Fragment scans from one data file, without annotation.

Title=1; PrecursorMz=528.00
# mass/charge | I(rel)
41.0000 | 74
42.0000 | 31
43.0000 | 35
50.0000 | 9
51.0000 | 11
53.0000 | 22
55.0000 | 30
65.0000 | 11
67.0000 | 14
69.0000 | 78
70.0000 | 86
77.0000 | 19
79.0000 | 29
80.0000 | 11
81.0000 | 19
82.0000 | 12
84.0000 | 12
91.0000 | 29
93.0000 | 14
95.0000 | 28
97.0000 | 31
98.0000 | 100
107.0000 | 21
108.0000 | 12
109.0000 | 18
111.0000 | 44
126.0000 | 28
135.0000 | 25

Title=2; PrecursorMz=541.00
# mass/charge | I(rel)
41.0000 | 44
43.0000 | 18
51.0000 | 3
53.0000 | 11
55.0000 | 20
57.0000 | 6
65.0000 | 5
67.0000 | 33
68.0000 | 6
69.0000 | 17
71.0000 | 4
77.0000 | 10
79.0000 | 15
81.0000 | 100
82.0000 | 7
91.0000 | 9
93.0000 | 14
95.0000 | 26
108.0000 | 3
109.0000 | 8
137.0000 | 47
138.0000 | 6
152.0000 | 4

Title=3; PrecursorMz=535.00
# mass/charge | I(rel)
41.0000 | 40
43.0000 | 17
53.0000 | 11
55.0000 | 19
57.0000 | 5
65.0000 | 6
67.0000 | 28
68.0000 | 4
69.0000 | 16
77.0000 | 13
79.0000 | 23
80.0000 | 11
81.0000 | 100
82.0000 | 6
91.0000 | 10
92.0000 | 3
93.0000 | 16
95.0000 | 27
107.0000 | 4
109.0000 | 11
121.0000 | 4
136.0000 | 9
137.0000 | 48
138.0000 | 5

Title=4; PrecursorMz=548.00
# mass/charge | I(rel)
41.0000 | 82
43.0000 | 43
53.0000 | 14
55.0000 | 42
65.0000 | 16
67.0000 | 34
69.0000 | 19
77.0000 | 34
78.0000 | 8
79.0000 | 41
81.0000 | 50
91.0000 | 59
92.0000 | 15
93.0000 | 40
94.0000 | 100
95.0000 | 31
105.0000 | 36
106.0000 | 14
107.0000 | 28
109.0000 | 9
119.0000 | 16
121.0000 | 15
131.0000 | 9
133.0000 | 10
136.0000 | 18
137.0000 | 17
159.0000 | 9
229.0000 | 26

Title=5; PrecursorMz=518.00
# mass/charge | I(rel)
41.0000 | 35
43.0000 | 8
53.0000 | 9
55.0000 | 14
65.0000 | 9
67.0000 | 12
69.0000 | 5
77.0000 | 22
79.0000 | 28
81.0000 | 10
91.0000 | 35
92.0000 | 7
93.0000 | 20
94.0000 | 100
95.0000 | 18
105.0000 | 27
106.0000 | 8
107.0000 | 17
108.0000 | 7
117.0000 | 6
119.0000 | 13
120.0000 | 6
121.0000 | 5
135.0000 | 8
145.0000 | 7
159.0000 | 7
173.0000 | 6
229.0000 | 19

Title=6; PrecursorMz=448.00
# mass/charge | I(rel)
41.0000 | 43
43.0000 | 12
53.0000 | 7
55.0000 | 14
57.0000 | 9
65.0000 | 6
67.0000 | 16
69.0000 | 10
77.0000 | 29
78.0000 | 7
79.0000 | 17
81.0000 | 11
91.0000 | 35
92.0000 | 74
93.0000 | 100
94.0000 | 8
105.0000 | 21
107.0000 | 8
117.0000 | 7
119.0000 | 8
129.0000 | 6
131.0000 | 6
134.0000 | 7
136.0000 | 47
145.0000 | 9
147.0000 | 12
161.0000 | 6
229.0000 | 14

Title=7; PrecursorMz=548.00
# mass/charge | I(rel)
43.0000 | 49
50.0000 | 32
51.0000 | 71
53.0000 | 32
55.0000 | 60
63.0000 | 20
65.0000 | 35
66.0000 | 20
77.0000 | 95
78.0000 | 26
79.0000 | 26
91.0000 | 80
93.0000 | 21
94.0000 | 15
95.0000 | 14
103.0000 | 75
104.0000 | 37
105.0000 | 21
107.0000 | 15
119.0000 | 16
121.0000 | 36
122.0000 | 19
131.0000 | 47
132.0000 | 19
133.0000 | 24
137.0000 | 27
149.0000 | 51
164.0000 | 100

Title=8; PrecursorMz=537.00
# mass/charge | I(rel)
40.0000 | 4
41.0000 | 15
42.0000 | 3
50.0000 | 4
51.0000 | 6
52.0000 | 3
53.0000 | 14
54.0000 | 31
55.0000 | 13
65.0000 | 4
67.0000 | 14
69.0000 | 3
77.0000 | 4
79.0000 | 4
82.0000 | 100
83.0000 | 12
91.0000 | 5
124.0000 | 15
151.0000 | 4

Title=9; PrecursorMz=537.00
# mass/charge | I(rel)
43.0000 | 35
50.0000 | 7
53.0000 | 30
63.0000 | 5
65.0000 | 10
77.0000 | 12
79.0000 | 41
81.0000 | 29
84.0000 | 7
91.0000 | 4
109.0000 | 100
110.0000 | 9
124.0000 | 13

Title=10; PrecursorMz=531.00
# mass/charge | I(rel)
42.0000 | 7
43.0000 | 5
50.0000 | 18
51.0000 | 38
52.0000 | 4
53.0000 | 14
58.0000 | 5
63.0000 | 6
65.0000 | 43
66.0000 | 13
67.0000 | 28
70.0000 | 15
77.0000 | 84
78.0000 | 8
79.0000 | 23
81.0000 | 5
84.0000 | 5
91.0000 | 100
92.0000 | 7
93.0000 | 56
94.0000 | 5
95.0000 | 19
107.0000 | 16
108.0000 | 5
121.0000 | 47
136.0000 | 89
137.0000 | 6
384.0000 | 3

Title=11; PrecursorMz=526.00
# mass/charge | I(rel)
40.0000 | 4
41.0000 | 46
42.0000 | 8
43.0000 | 10
44.0000 | 9
45.0000 | 8
50.0000 | 11
51.0000 | 26
52.0000 | 7
53.0000 | 13
55.0000 | 8
56.0000 | 10
63.0000 | 5
65.0000 | 14
66.0000 | 28
69.0000 | 31
73.0000 | 7
77.0000 | 27
79.0000 | 7
94.0000 | 100
95.0000 | 19
97.0000 | 49
107.0000 | 5
109.0000 | 6
122.0000 | 7
125.0000 | 6
126.0000 | 20
138.0000 | 19

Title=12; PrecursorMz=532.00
# mass/charge | I(rel)
50.0000 | 7
51.0000 | 8
52.0000 | 5
53.0000 | 25
56.0000 | 27
61.0000 | 5
62.0000 | 10
63.0000 | 14
64.0000 | 5
65.0000 | 23
81.0000 | 42
91.0000 | 33
92.0000 | 7
94.0000 | 7
109.0000 | 100
110.0000 | 7
119.0000 | 14
120.0000 | 57
124.0000 | 62
133.0000 | 5
193.0000 | 34
194.0000 | 6
195.0000 | 6
207.0000 | 19
208.0000 | 5
209.0000 | 23
253.0000 | 5
269.0000 | 11

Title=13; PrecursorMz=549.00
# mass/charge | I(rel)
51.0000 | 27
57.0000 | 8
63.0000 | 9
65.0000 | 21
73.0000 | 100
77.0000 | 86
91.0000 | 7
93.0000 | 12
94.0000 | 11
95.0000 | 10
99.0000 | 7
113.0000 | 8
120.0000 | 30
121.0000 | 29
128.0000 | 8
152.0000 | 8
153.0000 | 11
165.0000 | 23
181.0000 | 9
183.0000 | 79
184.0000 | 11
198.0000 | 20
207.0000 | 22
208.0000 | 7
214.0000 | 16
223.0000 | 14
281.0000 | 10
355.0000 | 7

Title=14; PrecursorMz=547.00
# mass/charge | I(rel)
73.0000 | 100
74.0000 | 5
119.0000 | 3
133.0000 | 3
147.0000 | 32
191.0000 | 5
193.0000 | 3
207.0000 | 22
208.0000 | 7
209.0000 | 3
221.0000 | 27
222.0000 | 6
267.0000 | 6
281.0000 | 16
282.0000 | 7
283.0000 | 4
295.0000 | 7
341.0000 | 7
342.0000 | 3
355.0000 | 10
429.0000 | 5

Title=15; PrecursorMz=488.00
# mass/charge | I(rel)
75.0000 | 3
95.0000 | 10
96.0000 | 26
103.0000 | 5
115.0000 | 3
119.0000 | 5
133.0000 | 13
163.0000 | 4
177.0000 | 5
191.0000 | 14
193.0000 | 4
207.0000 | 100
208.0000 | 21
209.0000 | 13

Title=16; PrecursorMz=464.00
# mass/charge | I(rel)
41.0000 | 25
42.0000 | 6
43.0000 | 21
55.0000 | 70
56.0000 | 5
57.0000 | 11
70.0000 | 100
71.0000 | 19
83.0000 | 14
97.0000 | 11
111.0000 | 5
126.0000 | 3
139.0000 | 5

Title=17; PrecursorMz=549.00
# mass/charge | I(rel)
41.0000 | 15
42.0000 | 7
43.0000 | 5
53.0000 | 4
54.0000 | 5
55.0000 | 13
56.0000 | 10
57.0000 | 11
58.0000 | 4
59.0000 | 4
60.0000 | 3
69.0000 | 7
70.0000 | 7
73.0000 | 10
81.0000 | 5
82.0000 | 3
83.0000 | 8
85.0000 | 100
86.0000 | 5
87.0000 | 6
100.0000 | 4
110.0000 | 9

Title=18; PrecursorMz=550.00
# mass/charge | I(rel)
41.0000 | 6
42.0000 | 5
43.0000 | 12
44.0000 | 7
55.0000 | 5
56.0000 | 14
57.0000 | 13
71.0000 | 4
73.0000 | 4
85.0000 | 100
86.0000 | 4

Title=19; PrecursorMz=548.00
# mass/charge | I(rel)
56.0000 | 11
67.0000 | 6
68.0000 | 12
70.0000 | 15
71.0000 | 10
77.0000 | 29
79.0000 | 6
81.0000 | 4
82.0000 | 10
83.0000 | 48
105.0000 | 66
107.0000 | 4
111.0000 | 5
113.0000 | 3
116.0000 | 3
121.0000 | 4
122.0000 | 7
123.0000 | 100
124.0000 | 5
125.0000 | 3
129.0000 | 4
137.0000 | 4
191.0000 | 6
197.0000 | 5
208.0000 | 7
283.0000 | 3
341.0000 | 5

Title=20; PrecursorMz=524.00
# mass/charge | I(rel)
73.0000 | 100
74.0000 | 5
96.0000 | 5
97.0000 | 5
103.0000 | 3
147.0000 | 39
148.0000 | 6
149.0000 | 3
191.0000 | 4
207.0000 | 19
208.0000 | 3
221.0000 | 49
222.0000 | 8
223.0000 | 6
265.0000 | 4
281.0000 | 13
282.0000 | 4
295.0000 | 15
296.0000 | 5
341.0000 | 4
355.0000 | 4
369.0000 | 7

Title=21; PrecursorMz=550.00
# mass/charge | I(rel)
41.0000 | 16
57.0000 | 13
60.0000 | 9
69.0000 | 6
73.0000 | 66
74.0000 | 4
81.0000 | 9
84.0000 | 5
95.0000 | 6
96.0000 | 5
97.0000 | 8
107.0000 | 5
109.0000 | 7
111.0000 | 13
113.0000 | 5
121.0000 | 7
123.0000 | 5
131.0000 | 6
135.0000 | 100
136.0000 | 14
137.0000 | 7
147.0000 | 7
163.0000 | 6
193.0000 | 10
197.0000 | 19
209.0000 | 14
283.0000 | 6
417.0000 | 4

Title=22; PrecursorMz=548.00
# mass/charge | I(rel)
44.0000 | 9
73.0000 | 100
74.0000 | 6
96.0000 | 5
115.0000 | 3
133.0000 | 4
147.0000 | 34
148.0000 | 9
149.0000 | 4
191.0000 | 8
193.0000 | 6
207.0000 | 23
208.0000 | 9
209.0000 | 9
210.0000 | 4
221.0000 | 45
222.0000 | 9
223.0000 | 8
281.0000 | 18
282.0000 | 7
283.0000 | 4
295.0000 | 13
296.0000 | 3
341.0000 | 6
342.0000 | 4
355.0000 | 4
369.0000 | 6
370.0000 | 4

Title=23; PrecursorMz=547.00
# mass/charge | I(rel)
41.0000 | 31
43.0000 | 97
55.0000 | 53
56.0000 | 25
57.0000 | 13
67.0000 | 18
69.0000 | 33
70.0000 | 12
74.0000 | 82
75.0000 | 17
81.0000 | 26
82.0000 | 11
83.0000 | 34
84.0000 | 15
87.0000 | 48
95.0000 | 18
96.0000 | 24
97.0000 | 30
105.0000 | 56
111.0000 | 22
123.0000 | 100
124.0000 | 18
133.0000 | 11
207.0000 | 19
208.0000 | 17
221.0000 | 14
281.0000 | 17
341.0000 | 12

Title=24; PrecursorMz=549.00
# mass/charge | I(rel)
55.0000 | 11
69.0000 | 24
73.0000 | 100
81.0000 | 20
83.0000 | 8
89.0000 | 4
93.0000 | 10
99.0000 | 6
111.0000 | 9
119.0000 | 8
121.0000 | 6
144.0000 | 4
145.0000 | 15
147.0000 | 46
148.0000 | 7
163.0000 | 6
197.0000 | 4
207.0000 | 36
208.0000 | 11
221.0000 | 54
222.0000 | 9
251.0000 | 5
267.0000 | 5
281.0000 | 13
282.0000 | 8
295.0000 | 17
296.0000 | 4
369.0000 | 7

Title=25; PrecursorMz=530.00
# mass/charge | I(rel)
42.0000 | 34
43.0000 | 16
53.0000 | 8
55.0000 | 49
56.0000 | 7
57.0000 | 20
59.0000 | 72
70.0000 | 14
79.0000 | 16
84.0000 | 21
85.0000 | 8
94.0000 | 17
95.0000 | 14
96.0000 | 16
118.0000 | 11
126.0000 | 41
133.0000 | 20
134.0000 | 19
135.0000 | 7
179.0000 | 9
193.0000 | 20
223.0000 | 6
251.0000 | 22
253.0000 | 7
267.0000 | 100
268.0000 | 24
269.0000 | 17
309.0000 | 7

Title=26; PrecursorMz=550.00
# mass/charge | I(rel)
43.0000 | 28
50.0000 | 27
51.0000 | 31
53.0000 | 18
55.0000 | 34
57.0000 | 16
62.0000 | 17
63.0000 | 26
65.0000 | 26
70.0000 | 20
77.0000 | 33
79.0000 | 20
83.0000 | 32
89.0000 | 43
90.0000 | 91
91.0000 | 15
94.0000 | 9
96.0000 | 15
107.0000 | 28
110.0000 | 11
111.0000 | 13
116.0000 | 44
117.0000 | 100
118.0000 | 9
120.0000 | 9
121.0000 | 19
122.0000 | 21
135.0000 | 9

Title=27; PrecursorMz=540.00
# mass/charge | I(rel)
43.0000 | 3
45.0000 | 5
57.0000 | 7
71.0000 | 4
73.0000 | 100
74.0000 | 7
75.0000 | 4
85.0000 | 4
147.0000 | 18
148.0000 | 3
207.0000 | 7
221.0000 | 9
267.0000 | 3
281.0000 | 11
341.0000 | 3
355.0000 | 5

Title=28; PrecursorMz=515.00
# mass/charge | I(rel)
41.0000 | 44
42.0000 | 13
50.0000 | 22
51.0000 | 30
52.0000 | 28
53.0000 | 38
55.0000 | 34
56.0000 | 22
65.0000 | 26
69.0000 | 11
70.0000 | 43
73.0000 | 55
77.0000 | 37
80.0000 | 28
81.0000 | 48
82.0000 | 10
85.0000 | 21
91.0000 | 23
92.0000 | 18
95.0000 | 12
105.0000 | 20
108.0000 | 27
109.0000 | 30
123.0000 | 30
137.0000 | 11
138.0000 | 12
151.0000 | 100
152.0000 | 90

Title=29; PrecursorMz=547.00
# mass/charge | I(rel)
41.0000 | 44
42.0000 | 8
43.0000 | 20
54.0000 | 4
55.0000 | 30
56.0000 | 8
57.0000 | 44
60.0000 | 3
67.0000 | 9
68.0000 | 7
69.0000 | 8
70.0000 | 5
71.0000 | 4
81.0000 | 7
82.0000 | 7
83.0000 | 9
85.0000 | 100
86.0000 | 5
95.0000 | 9
96.0000 | 5
97.0000 | 6
110.0000 | 4

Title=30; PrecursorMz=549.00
# mass/charge | I(rel)
50.0000 | 23
51.0000 | 59
52.0000 | 13
62.0000 | 6
63.0000 | 11
74.0000 | 10
75.0000 | 9
76.0000 | 10
77.0000 | 60
78.0000 | 42
102.0000 | 11
103.0000 | 58
104.0000 | 22
105.0000 | 3
131.0000 | 100
132.0000 | 54
133.0000 | 5
